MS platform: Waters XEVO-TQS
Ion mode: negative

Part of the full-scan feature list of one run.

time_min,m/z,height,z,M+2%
4.83,293.192,2.5e7,-,-
4.83,293.000,2.4e7,-,-
4.83,292.936,2.3e7,-,-
4.83,293.128,2.2e7,-,-
4.83,292.808,2.1e7,-,-
5.00,336.860,2.3e7,-,-
5.13,340.830,2.3e7,-,-
5.17,340.894,2.1e7,-,-
5.44,376.813,3.3e7,-,-
5.44,376.685,3.2e7,-,-
5.44,377.134,3.0e7,-,-
5.44,377.006,2.8e7,-,-
5.44,377.070,2.8e7,-,-
5.44,377.262,2.6e7,-,-
5.44,376.621,2.6e7,-,-
5.44,377.326,2.4e7,-,-
5.54,390.835,2.3e7,-,-
5.54,390.899,2.2e7,-,-
5.78,168.966,1.3e8,-,-
5.78,169.094,1.3e8,-,-
5.81,169.030,1.3e8,-,-
5.81,451.019,3.1e7,-,-
5.81,450.955,3.1e7,-,-
5.81,451.084,2.9e7,-,-
5.81,451.212,2.8e7,-,-
5.81,450.891,2.8e7,-,-
5.81,451.340,2.8e7,-,-
5.81,450.827,2.8e7,-,-
5.81,451.148,2.7e7,-,-
5.81,450.763,2.7e7,-,-
5.81,450.699,2.5e7,-,-
5.81,450.635,2.5e7,-,-
5.81,450.571,2.2e7,-,-
5.91,168.966,1.3e8,-,-
5.91,168.902,1.3e8,-,-
5.91,135.859,3.0e7,-,-
5.95,168.838,1.3e8,-,-
5.95,169.158,1.3e8,-,-
5.95,169.222,1.3e8,-,-
6.05,479.126,3.6e7,-,-
6.05,479.062,3.4e7,-,-
6.05,478.742,3.2e7,-,-
6.05,478.998,3.2e7,-,-
6.05,478.806,3.0e7,-,-
6.05,478.934,2.8e7,-,-
6.05,479.318,2.8e7,-,-
6.05,478.614,2.6e7,-,-
6.05,478.870,2.6e7,-,-
6.05,479.254,2.6e7,-,-
6.05,479.190,2.5e7,-,-
6.05,478.678,2.4e7,-,-
6.05,479.446,2.2e7,-,-
6.08,168.646,1.3e8,-,-
6.08,168.774,1.3e8,-,-
6.12,168.710,1.3e8,-,-
6.12,297.354,1.3e8,-,-
6.12,297.546,1.3e8,-,-
6.12,297.610,1.3e8,-,-
6.12,297.290,1.3e8,-,-
6.12,297.226,1.3e8,-,-
6.12,297.674,1.3e8,-,-
6.12,297.162,1.3e8,-,-
6.12,297.098,1.3e8,-,-
6.12,297.034,1.3e8,-,-
6.12,296.970,1.3e8,-,-
6.12,296.649,1.3e8,-,-
6.12,296.713,1.3e8,-,-
6.12,297.418,1.3e8,-,-
6.12,296.777,1.3e8,-,-
6.12,296.841,1.3e8,-,-
6.12,296.906,1.3e8,-,-
6.12,297.482,1.3e8,-,-
6.12,297.738,1.3e8,-,-
6.12,297.802,1.2e8,-,-
6.12,297.866,1.2e8,-,-
6.12,296.585,1.1e8,-,-
6.12,298.058,1.1e8,-,-
6.12,297.930,1.1e8,-,-
6.12,298.186,1.0e8,-,-
6.12,297.994,1.0e8,-,-
6.12,298.122,1.0e8,-,-
6.12,298.250,9.7e7,-,-
6.12,298.314,8.8e7,-,-
6.12,298.378,8.4e7,-,-
6.12,298.442,7.8e7,-,-
6.12,298.506,7.2e7,-,-
6.12,298.570,5.5e7,-,-
6.12,212.767,5.5e7,-,-
6.12,298.634,5.2e7,-,-
6.12,298.698,5.2e7,-,-
6.12,212.831,5.1e7,-,-
6.12,296.521,4.9e7,-,-
6.12,298.890,4.8e7,-,-
6.12,298.762,4.3e7,-,-
6.12,298.826,4.1e7,-,-
6.12,298.954,3.8e7,-,-
6.12,299.339,3.8e7,-,-
6.12,299.211,3.8e7,-,-
6.12,299.019,3.7e7,-,-
6.12,299.083,3.6e7,-,-
6.12,299.147,3.5e7,-,-
6.12,299.467,3.3e7,-,-
6.12,299.275,3.3e7,-,-
6.12,299.403,2.7e7,-,-
6.12,135.987,2.6e7,-,-
6.12,299.595,2.6e7,-,-
6.12,299.531,2.4e7,-,-
6.15,212.959,5.5e7,-,-
6.15,136.179,2.8e7,-,-
6.15,135.731,2.7e7,-,-
6.15,136.051,2.6e7,-,-
6.15,135.667,2.5e7,-,-
6.15,135.923,2.4e7,-,-
6.15,136.115,2.3e7,-,-
6.15,135.795,2.3e7,-,-
6.15,136.243,2.3e7,-,-
6.19,169.287,1.3e8,-,-
6.22,168.646,1.3e8,-,-
6.25,212.639,4.4e7,-,-
6.32,311.120,1.3e8,-,-
6.32,311.056,1.3e8,-,-
6.32,312.593,1.3e8,-,-
6.32,312.657,1.2e8,-,-
6.32,313.297,7.6e7,-,-
6.32,313.425,6.3e7,-,-
6.32,313.489,5.5e7,-,-
6.32,313.553,4.7e7,-,-
6.32,313.617,4.0e7,-,-
6.32,440.904,3.9e7,-,-
6.32,313.681,3.0e7,-,-
6.32,441.544,2.4e7,-,-
6.36,312.145,1.3e8,-,-
6.36,312.081,1.3e8,-,-
6.36,312.017,1.3e8,-,-
6.36,311.953,1.3e8,-,-
6.36,311.889,1.3e8,-,-
6.36,311.825,1.3e8,-,-
6.36,311.761,1.3e8,-,-
6.36,311.697,1.3e8,-,-
6.36,311.632,1.3e8,-,-
6.36,311.568,1.3e8,-,-
6.36,311.504,1.3e8,-,-
6.36,311.440,1.3e8,-,-
6.36,311.376,1.3e8,-,-
6.36,311.312,1.3e8,-,-
6.36,312.209,1.3e8,-,-
6.36,312.465,1.3e8,-,-
6.36,312.401,1.3e8,-,-
6.36,312.337,1.3e8,-,-
6.36,312.273,1.3e8,-,-
6.36,311.248,1.3e8,-,-
6.36,310.736,1.3e8,-,-
6.36,310.672,1.3e8,-,-
6.36,310.608,1.3e8,-,-
6.36,311.184,1.3e8,-,-
6.36,310.992,1.3e8,-,-
6.36,310.928,1.3e8,-,-
6.36,310.864,1.3e8,-,-
6.36,310.800,1.3e8,-,-
6.36,312.529,1.3e8,-,-
6.36,312.721,1.1e8,-,-
6.36,312.785,8.6e7,-,-
6.36,312.849,8.5e7,-,-
6.36,310.544,8.1e7,-,-
6.36,312.913,8.0e7,-,-
6.36,313.233,7.9e7,-,-
6.36,312.977,7.8e7,-,-
6.36,313.169,7.3e7,-,-
6.36,313.041,7.0e7,-,-
6.36,313.105,6.8e7,-,-
6.36,313.361,6.4e7,-,-
6.36,440.968,3.6e7,-,-
6.36,441.032,3.4e7,-,-
6.36,441.160,3.4e7,-,-
6.36,440.840,3.3e7,-,-
6.36,441.224,3.2e7,-,-
6.36,441.096,3.2e7,-,-
6.36,441.288,2.9e7,-,-
6.36,440.711,2.8e7,-,-
6.36,440.776,2.8e7,-,-
6.36,441.352,2.7e7,-,-
6.36,441.416,2.5e7,-,-
6.36,441.480,2.4e7,-,-
6.36,440.648,2.1e7,-,-
6.39,174.666,5.6e7,-,-
6.39,174.602,4.9e7,-,-
6.42,174.922,6.3e7,-,-
6.42,175.178,5.9e7,-,-
6.42,174.730,5.9e7,-,-
6.42,175.242,5.5e7,-,-
6.42,174.538,4.8e7,-,-
6.42,310.480,4.6e7,-,-
6.42,175.370,3.0e7,-,-
6.46,174.986,7.1e7,-,-
6.46,175.114,6.7e7,-,-
6.46,175.050,6.7e7,-,-
6.46,174.794,6.4e7,-,-
6.46,174.858,6.1e7,-,-
6.46,175.306,4.8e7,-,-
6.46,174.474,3.7e7,-,-
